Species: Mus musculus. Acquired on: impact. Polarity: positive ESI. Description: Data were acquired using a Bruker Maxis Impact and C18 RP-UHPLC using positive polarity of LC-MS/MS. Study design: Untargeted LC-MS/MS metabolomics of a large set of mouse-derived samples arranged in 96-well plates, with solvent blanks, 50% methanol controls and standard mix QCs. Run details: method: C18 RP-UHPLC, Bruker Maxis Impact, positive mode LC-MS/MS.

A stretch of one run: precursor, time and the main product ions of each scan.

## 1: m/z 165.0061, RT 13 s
102.9693:11 96.0685:5 95.0608:100 84.9598:41

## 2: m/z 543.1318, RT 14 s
543.1325:49 366.1083:9 365.1055:100 363.9810:4 201.9334:23

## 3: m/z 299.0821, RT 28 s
189.0053:7 169.0346:8 167.0569:13 166.0714:100 153.0410:6 152.0563:11 149.0449:26 136.0614:80 135.0291:4 97.0266:4

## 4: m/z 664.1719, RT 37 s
664.1707:28 622.0297:17 589.1411:5 568.1949:15 567.1983:28 566.1940:100 548.1844:8 535.1312:12 503.1647:4 491.1624:9 439.1463:6 438.1538:18 437.1522:80 306.0755:5 293.0990:24 261.1259:6 259.1113:7 231.0421:6 184.0967:4 177.0312:12 145.0501:5

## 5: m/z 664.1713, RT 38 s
664.1725:26 622.0294:13 589.1390:4 568.1941:11 567.1979:29 566.1951:100 548.1842:6 535.1294:12 503.1625:5 491.1642:7 439.1499:9 438.1551:18 437.1522:75 419.1448:4 357.0869:4 335.0834:5 325.0995:5 306.0739:4 294.1017:4 293.0982:28 261.1264:6 259.1122:8 231.0434:11 184.0969:7 177.0320:14

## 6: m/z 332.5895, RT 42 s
293.0954:21 292.0907:62 291.0825:25 262.1279:16 261.1268:100 260.1357:17 259.1107:16 243.0430:14 227.1380:23 213.1230:19 209.0055:11 189.1006:22 184.0976:46 183.1117:14 177.0315:61 159.0591:19 157.1091:21 156.1001:11 142.0858:61 142.0542:14 137.0607:12 132.0475:11 131.0449:22 130.0502:92 124.0763:15 114.0538:15 113.0588:12 84.0452:62

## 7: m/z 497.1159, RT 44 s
438.1588:5 437.1530:23 428.0375:11 348.0689:16 335.0859:5 334.1248:5 293.0984:11 261.1249:9 259.1112:5 231.0443:7 184.0944:6 177.0318:17 159.0573:4 137.0625:11 136.0609:100 130.0473:7

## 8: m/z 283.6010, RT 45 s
189.0939:8 184.0963:7 177.0294:5 152.0694:6 142.0824:12 137.0635:13 136.0600:100 131.0457:5 130.0460:4 124.0746:5 113.0134:5 110.0712:6 84.0438:14

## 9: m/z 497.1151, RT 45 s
437.1510:16 428.0331:7 348.0706:16 335.0839:6 293.0974:10 261.1269:9 231.0436:8 184.0959:5 177.0322:15 159.0579:5 137.0616:9 136.0609:100 130.0477:6

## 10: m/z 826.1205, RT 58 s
623.0315:17 622.0282:100 205.0961:15 188.0697:27

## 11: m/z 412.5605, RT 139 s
397.0255:6 335.0658:7 281.0992:16 162.0408:34 137.0625:12 136.0610:100

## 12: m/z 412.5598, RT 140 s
398.0238:4 397.0206:13 379.0161:8 359.0667:11 317.0583:8 281.1017:5 162.0401:10 154.9419:5 137.0644:6 136.0611:100

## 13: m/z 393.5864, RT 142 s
359.1352:10 341.1248:13 243.0872:18 232.0815:6 216.0755:4 178.0720:6 172.0876:5 137.0632:10 136.0611:100

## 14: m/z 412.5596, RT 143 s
397.0247:14 379.0141:5 359.0656:7 335.0684:6 190.9621:6 154.9376:10 137.0592:4 136.9296:6 136.0613:100

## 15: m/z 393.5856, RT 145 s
359.1363:10 341.1258:12 243.0874:18 232.0823:6 216.0780:7 178.0723:6 172.0854:6 137.0630:6 136.0614:100

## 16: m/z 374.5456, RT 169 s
359.1337:4 244.0896:8 243.0874:100 216.0758:13 200.0810:7 198.0658:5 172.0863:20 130.0657:6

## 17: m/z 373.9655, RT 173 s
357.1206:19 245.0801:6 244.0889:12 243.0878:100 228.0757:7 216.0765:9 184.0892:5 172.0862:10 129.1024:5 120.0831:6 84.0802:5 70.0663:6

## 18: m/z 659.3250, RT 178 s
459.1839:15 388.1453:8 301.1524:5 259.0999:6 231.1153:9 230.1128:100 213.0858:11 199.0693:8 141.1014:4 136.0755:10 129.1001:5 70.0665:5

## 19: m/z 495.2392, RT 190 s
495.2402:100 468.2402:6 306.1678:4 305.1615:16 263.1372:5 233.1323:4 211.1444:4 205.1282:3 204.1245:25 190.0966:18 175.1190:16 158.0928:12 152.1389:4 148.0594:17 146.0600:10 136.0599:25 130.0544:4 129.1012:16 121.0820:9 120.0805:57 115.0879:3 113.0697:3 112.0883:6 110.0687:5 104.0510:4 98.0594:3 86.0977:4 84.0818:4

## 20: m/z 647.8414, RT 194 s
647.8398:100 619.3292:5 520.2856:13 519.7850:11 411.1778:5 358.1608:5 344.1448:5 285.1476:6 257.1128:8 190.0527:6 174.1298:5 142.0898:8 136.0735:8 129.0996:7 114.0908:5

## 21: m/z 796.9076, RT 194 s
796.9050:33 795.3929:56 794.4022:100 673.3586:9 614.2989:7 558.2789:5 557.2722:11 538.2982:6 505.2785:11 443.2213:5 425.1996:7 388.1482:6 372.1991:7 371.1948:10 354.1829:5 353.1805:10 344.1431:10 335.1696:8 326.1276:6 258.1408:5 257.1146:5 256.0963:6 240.1316:6 212.1015:11 195.1135:6 185.0925:5 147.1147:5 129.1034:23

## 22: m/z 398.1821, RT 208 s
393.1815:10 354.1771:19 353.6780:43 341.1667:9 332.1543:14 319.1636:7 318.6534:21 318.1572:85 312.1266:12 309.1508:13 267.1401:11 263.1436:46 254.1379:19 245.1310:7 220.1043:38 215.1049:96 211.1068:8 206.0992:100 197.0931:72 188.0912:8 179.0756:45 86.0945:13

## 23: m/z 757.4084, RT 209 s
625.3657:6 497.3097:6 496.3164:19 482.2638:8 474.2573:8 384.2321:21 383.2294:72 376.1946:5 375.1908:7 342.2052:5 328.1901:9 300.1923:6 285.1644:13 284.1606:100 268.1678:5 262.1039:9 256.1638:22 244.0946:7 243.1349:8 227.0644:5 215.1392:4 215.0976:5 185.1631:5 185.0908:25 110.0700:4 86.0954:5

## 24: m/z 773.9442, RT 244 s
555.2507:4 554.2477:9 498.2946:10 482.2777:12 481.2808:33 481.2391:5 480.2768:100 464.2701:7 463.2708:20 462.2680:51 358.1716:9 356.2635:9 355.2618:19 339.2420:4 338.2578:7 337.2542:19 314.1443:8 226.1198:5 208.0658:6 199.1505:6 129.1019:8 126.0217:46

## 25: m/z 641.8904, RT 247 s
589.2518:5 588.2499:11 572.2601:4 571.2421:18 570.2421:60 554.2433:11 553.2311:30 552.2314:100 123.0534:4

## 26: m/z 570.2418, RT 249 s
570.2409:100 554.2761:2 554.2312:2 553.2293:3 552.2296:10 536.2675:3 524.2395:3 518.2565:3 500.2425:8 184.0742:2

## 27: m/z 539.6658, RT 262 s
537.3002:7 522.2598:12 521.2454:23 520.2426:89 503.2610:10 502.2574:49 485.2502:22 484.2487:62 414.2673:9 413.2693:55 411.2497:7 396.2591:7 395.2590:19 377.2426:8 359.2343:8 148.0029:100 133.0848:19 124.0802:16 102.0681:13 89.0593:13

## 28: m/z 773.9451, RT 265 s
499.2892:4 498.2873:12 481.2802:8 480.2780:25 464.2683:9 463.2699:31 462.2674:100 338.2562:6 337.2520:21 319.2405:5

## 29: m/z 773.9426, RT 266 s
554.2435:12 498.2872:12 481.2849:6 480.2776:24 464.2619:8 463.2701:32 462.2669:100 338.2555:5 337.2530:23 227.1430:5

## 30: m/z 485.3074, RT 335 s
485.3085:100 483.2925:16

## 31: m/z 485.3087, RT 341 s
485.3090:100 483.2954:14 323.3091:4

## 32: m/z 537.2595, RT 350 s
281.1403:4 136.0848:7 135.0795:32 129.0549:5 124.0579:10 123.0550:100 120.0868:7 119.0843:89 107.0822:6

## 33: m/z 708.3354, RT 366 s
654.2999:8 625.2976:11 624.2919:23 546.2914:5 362.2775:14 361.2732:58 326.0625:8 233.0842:6 232.0809:31 215.0750:10 214.0710:100 197.0594:5 196.0601:54 186.0789:9 184.0594:9 178.0499:8 168.0648:12 167.0524:13 166.0501:83 152.0731:9 150.0553:14 124.0417:5 122.0584:6 120.0452:18

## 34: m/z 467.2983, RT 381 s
467.2985:100 465.2809:32

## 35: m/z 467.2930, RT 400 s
467.2982:100 328.2972:4 327.2896:8 314.2750:4 313.2717:7 193.0155:4 155.0094:7

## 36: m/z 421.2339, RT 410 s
421.2341:100 419.1795:16 359.1946:5 341.1962:5 322.1464:9 321.1445:73 221.0549:28 203.0467:11 156.0740:5 146.9802:53 141.0878:5 123.0539:7

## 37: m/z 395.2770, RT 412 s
395.2780:100 393.3111:6 345.1938:4 327.1886:3

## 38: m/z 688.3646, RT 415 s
635.3395:6 634.3417:10 604.3284:21 568.3036:6 560.3311:5 526.3050:9 477.2260:5 465.2389:9 342.3091:28 341.3048:100 233.0867:8 232.0814:22 214.0705:49 197.0654:6 196.0603:60 186.0795:5 184.0595:12 168.0628:10 167.0542:13 166.0500:100 155.0090:5 154.0477:5 150.0562:8 122.0599:8 120.0431:11

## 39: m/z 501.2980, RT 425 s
495.2392:17 478.2339:8 477.2296:28 462.2693:15 461.2647:100 443.2534:11 381.3030:6 364.9706:7 342.3102:8 341.3054:51 308.9429:14 290.9333:5 228.9760:5 210.9674:4 195.0027:10 120.9669:6

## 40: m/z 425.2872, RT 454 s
425.2877:100 422.7791:4 422.2797:2 366.1964:5 365.1942:23 331.2193:3 327.1374:2 313.2035:3 281.1375:12 239.0439:2 221.0335:4 207.0644:6 203.0185:3 136.0749:3 123.1182:4

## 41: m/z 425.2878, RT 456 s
425.2883:100 423.4356:5 423.2881:5 365.1875:6 355.2112:8 339.2213:8 337.1991:7 331.2146:7 313.2751:10 311.2898:4 239.0418:6 223.0490:5 123.1181:6

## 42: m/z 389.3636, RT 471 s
389.3648:100 345.3263:3 331.3096:7 268.2969:8 149.0822:3 125.0835:3 124.0867:9 123.0781:9 122.0701:21 105.0459:2 81.0440:3

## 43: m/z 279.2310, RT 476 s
279.2312:100 137.0597:12 125.0538:6 124.0518:10 85.0264:5

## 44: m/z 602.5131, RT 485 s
323.2553:18 322.2430:20 321.2397:93 305.2636:17 304.2609:100 265.2534:6 247.2417:5

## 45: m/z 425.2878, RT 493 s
425.2885:100 326.2106:3 325.2127:11

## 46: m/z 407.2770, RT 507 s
405.4168:15 405.3497:4 404.3872:6 266.1721:12 251.1805:13 250.1770:100 248.1608:7 236.1626:6 221.1756:6 206.1516:18 192.1356:10 178.1187:37 164.1042:20 152.0680:5 150.0880:10 136.0752:8 122.0558:8 113.0071:7 94.0258:19 81.0186:15

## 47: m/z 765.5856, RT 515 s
763.5382:9 762.5424:13 409.2816:7 408.2834:35 407.2765:100 383.3021:7 382.3014:25 381.2981:75 381.2563:7 379.2811:6

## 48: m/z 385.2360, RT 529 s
385.2353:100 286.2539:81

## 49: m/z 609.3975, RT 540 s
609.3974:100 607.4837:8 607.4130:29 606.5542:5 606.4121:9 311.2938:6 310.1108:4 309.1224:6

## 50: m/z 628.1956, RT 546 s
626.4409:10 625.4291:18 625.3185:6 625.0416:12 429.0870:6 373.0886:6 371.1053:18 361.0268:9 360.0279:9 359.0298:17 357.0673:16 356.0679:35 355.0707:100 303.0163:7 301.0564:9 300.0622:15 299.0623:45 287.0084:6 286.0096:11 285.0076:32 281.0517:11 266.9969:8 226.0413:6 225.0456:22 224.0649:6 223.0630:48 167.0555:8 149.0412:9

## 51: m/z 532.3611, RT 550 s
532.3600:100 530.4952:14 530.4454:7 530.3946:8 529.4264:7 529.3828:9 493.3280:5
